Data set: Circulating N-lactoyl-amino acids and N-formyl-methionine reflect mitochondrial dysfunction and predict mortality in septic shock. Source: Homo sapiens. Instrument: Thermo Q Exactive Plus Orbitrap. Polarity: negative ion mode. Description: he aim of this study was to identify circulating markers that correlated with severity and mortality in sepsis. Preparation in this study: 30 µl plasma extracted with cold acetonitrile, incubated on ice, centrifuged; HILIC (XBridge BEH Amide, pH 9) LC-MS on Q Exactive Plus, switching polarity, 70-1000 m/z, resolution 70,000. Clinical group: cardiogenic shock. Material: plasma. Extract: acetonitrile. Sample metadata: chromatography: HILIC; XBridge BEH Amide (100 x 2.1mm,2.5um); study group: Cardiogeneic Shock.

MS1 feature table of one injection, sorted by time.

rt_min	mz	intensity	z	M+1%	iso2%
1.53	225.113	1.7e5	-	-	-
1.53	368.281	1.7e5	-	-	-
1.53	589.448	1.3e5	-	-	-
1.53	247.155	1.2e5	-	-	-
1.53	491.375	1.1e5	-	-	-
1.53	152.986	9.4e4	-	-	-
1.53	545.422	9.2e4	-	-	-
1.53	521.422	9.0e4	-	-	-
1.53	802.566	8.7e4	-	-	-
1.53	493.390	7.9e4	-	-	-
1.53	197.049	7.3e4	-	-	-
1.53	282.208	4.6e4	-	-	-
1.55	799.561	7.7e5	1	49	-
1.55	429.301	6.9e5	-	-	-
1.55	385.169	6.0e5	1	20	-
1.55	740.524	5.5e5	-	-	-
1.55	162.056	4.4e5	-	-	-
1.55	147.118	4.3e5	-	-	-
1.55	342.265	3.5e5	-	-	-
1.55	284.223	3.0e5	-	-	-
1.55	726.544	2.8e5	1	40	-
1.55	443.317	2.3e5	-	-	-
1.55	605.407	2.0e5	-	-	-
1.55	827.595	2.0e5	1	45	-
1.55	591.391	1.9e5	-	-	-
1.55	830.591	1.1e5	-	-	-
1.55	90.845	1.1e5	-	-	-
1.55	417.301	8.3e4	-	-	-
1.55	181.123	7.7e4	-	-	-
1.55	565.447	7.3e4	-	-	-
1.55	443.220	7.1e4	-	-	-
1.55	257.212	6.2e4	-	-	-
1.55	433.333	5.7e4	-	-	-
1.55	587.432	5.2e4	-	-	-
1.57	215.165	7.1e5	-	-	-
1.57	246.075	6.3e5	2	23	-
1.57	180.103	5.6e5	-	-	-
1.57	742.541	5.2e5	1	49	-
1.57	714.509	5.0e5	-	-	-
1.57	225.125	2.2e5	-	-	-
1.57	195.103	2.0e5	-	-	-
1.57	211.025	1.9e5	-	-	-
1.57	479.211	1.6e5	-	-	-
1.57	419.317	1.3e5	-	-	-
1.57	171.012	1.3e5	-	-	-
1.57	539.433	1.0e5	-	-	-
1.57	467.375	9.9e4	-	-	-
1.57	141.067	8.6e4	-	-	-
1.57	515.375	6.6e4	-	-	-
1.59	115.076	7.4e5	-	-	-
1.59	151.040	5.5e5	-	-	-
1.59	227.997	5.5e5	-	-	-
1.59	313.239	5.3e5	1	22	-
1.59	85.005	5.1e5	-	-	-
1.59	537.416	4.7e5	1	35	-
1.59	167.035	4.4e5	-	-	-
1.59	155.108	3.7e5	-	-	-
1.59	84.951	2.9e5	-	-	-
1.59	387.185	2.5e5	-	-	-
1.59	156.067	2.3e5	-	-	-
1.59	420.324	1.5e5	-	-	-
1.59	577.375	1.1e5	-	-	-
1.59	128.035	1.1e5	-	-	-
1.59	463.343	1.1e5	-	-	-
1.59	535.401	1.0e5	-	-	-
1.59	327.218	9.9e4	-	-	-
1.59	465.359	9.7e4	-	-	-
1.59	533.385	8.8e4	-	-	-
1.59	267.091	8.4e4	-	-	-
1.59	435.312	8.2e4	-	-	-
1.59	437.328	7.1e4	-	-	-
1.59	461.328	6.7e4	-	-	-
1.59	229.144	6.5e4	-	-	-
1.59	227.165	6.1e4	-	-	-
1.61	98.025	8.3e5	-	-	-
1.61	82.954	8.1e5	-	-	-
1.61	107.050	8.0e5	-	-	-
1.61	507.273	7.2e5	-	-	-
1.61	759.566	7.1e5	1	47	-
1.61	211.134	6.7e5	-	-	-
1.61	202.051	6.6e5	-	-	-
1.61	221.082	6.2e5	-	-	-
1.61	311.223	5.9e5	1	21	-
1.61	101.025	4.8e5	-	-	-
1.61	173.118	4.5e5	-	-	-
1.61	201.150	3.8e5	-	-	-
1.61	861.550	3.8e5	-	-	-
1.61	857.519	3.8e5	-	-	-
1.61	281.619	3.6e5	2	28	-
1.61	465.286	3.5e5	-	-	-
1.61	287.223	3.0e5	-	-	-
1.61	833.519	2.8e5	-	-	-
1.61	205.135	2.7e5	-	-	-
1.61	329.234	2.7e5	-	-	-
1.61	201.113	2.6e5	-	-	-
1.61	207.114	2.6e5	-	-	-
1.61	199.134	2.4e5	-	-	-
1.61	883.534	2.2e5	-	-	-
1.61	299.082	2.1e5	-	-	-
1.61	859.533	2.1e5	-	-	-
1.61	237.090	2.0e5	-	-	-
1.61	562.252	2.0e5	-	-	-
1.61	733.550	1.8e5	1	49	-
1.61	787.597	1.7e5	1	67	-
1.61	119.087	1.7e5	-	-	-
1.61	411.203	1.7e5	-	-	-
1.61	181.087	1.6e5	-	-	-
1.61	208.976	1.4e5	-	-	-
1.61	211.065	1.4e5	-	-	-
1.61	496.274	1.3e5	-	-	-
1.61	136.892	1.3e5	-	-	-
1.61	233.067	1.2e5	-	-	-
1.61	285.207	1.0e5	-	-	-
1.61	869.675	8.7e4	1	42	-
1.61	325.202	8.6e4	-	-	-
1.61	99.009	8.5e4	-	-	-
1.61	153.092	8.3e4	-	-	-
1.61	445.296	7.7e4	-	-	-
1.61	237.113	7.6e4	-	-	-
1.61	207.103	7.5e4	-	-	-
1.61	141.056	5.9e4	-	-	-
1.61	792.576	5.0e4	-	-	-
1.61	111.009	4.7e4	-	-	-
1.63	138.056	7.2e5	-	-	-
1.63	761.581	6.0e5	1	55	-
1.63	134.895	4.0e5	-	-	-
1.63	85.030	2.0e5	-	-	-
1.63	439.374	1.7e5	-	-	-
1.63	423.239	1.5e5	-	-	-
1.63	224.971	1.3e5	-	-	-
1.63	389.270	8.4e4	-	-	-
1.63	197.082	7.0e4	-	-	-
1.63	134.061	4.8e4	-	-	-
1.65	207.066	4.1e5	-	-	-
1.65	538.352	2.7e5	-	-	-
1.65	222.114	2.2e5	-	-	-
1.65	211.059	2.2e5	-	-	-
1.65	263.129	1.6e5	-	-	-
1.65	178.051	7.5e4	-	-	-
1.65	608.393	6.8e4	-	-	-
1.65	143.046	6.0e4	-	-	-
1.65	426.214	6.0e4	-	-	-
1.65	128.072	5.2e4	-	-	-
1.67	626.346	6.1e5	1	32	-
1.67	213.186	2.2e5	-	-	-
1.67	247.082	1.9e5	-	-	-
1.67	508.340	1.4e5	-	-	-
1.67	584.357	1.4e5	-	-	-
1.67	113.036	1.1e5	-	-	-
1.67	253.135	1.0e5	-	-	-
1.67	297.124	1.0e5	-	-	-
1.67	609.331	9.3e4	-	-	-
1.67	187.098	7.0e4	-	-	-
1.67	110.976	5.0e4	-	-	-
1.69	568.362	6.1e5	1	31	-
1.69	604.361	5.3e5	1	35	-
1.69	585.331	4.3e5	1	37	-
1.69	583.338	3.5e5	1	31	-
1.69	585.353	3.4e5	1	37	-
1.69	600.331	2.8e5	1	22	-
1.69	506.325	1.6e5	-	-	-
1.69	605.322	1.6e5	-	-	-
1.69	526.294	1.2e5	-	-	-
1.69	397.223	1.2e5	-	-	-
1.69	650.405	9.2e4	-	-	-
1.69	606.378	9.2e4	-	-	-
1.69	551.347	8.1e4	-	-	-
1.69	487.328	6.8e4	-	-	-
1.69	460.001	6.4e4	-	-	-
1.69	211.170	4.9e4	-	-	-
1.69	231.077	4.1e4	-	-	-
1.71	556.327	6.0e5	-	-	-
1.71	581.321	5.9e5	1	31	-
1.71	449.255	3.5e5	-	-	-
1.71	624.388	2.7e5	1	36	-
1.71	504.309	2.6e5	-	-	-
1.71	475.328	2.3e5	-	-	-
1.71	576.331	1.6e5	-	-	-
1.71	566.347	1.5e5	-	-	-
1.71	566.384	1.4e5	-	-	-
1.71	564.331	1.3e5	-	-	-
1.71	648.388	1.2e5	-	-	-
1.71	300.200	1.1e5	-	-	-
1.71	512.250	8.4e4	-	-	-
1.71	409.236	6.6e4	-	-	-
1.71	481.282	6.3e4	-	-	-
1.71	802.580	3.9e4	-	-	-
1.73	552.331	7.0e5	1	31	-
1.73	540.331	4.7e5	1	33	-
1.73	328.162	3.0e5	2	38	-
1.73	540.366	2.1e5	-	-	-
1.73	512.269	1.9e5	1	28	-
1.73	287.612	1.6e5	-	-	-
1.73	535.315	1.2e5	-	-	-
1.73	197.155	9.5e4	-	-	-
1.73	502.295	9.3e4	-	-	-
1.73	498.263	8.7e4	-	-	-
1.73	256.628	8.6e4	-	-	-
1.73	704.415	4.3e4	-	-	-
1.73	847.625	3.5e4	-	-	-
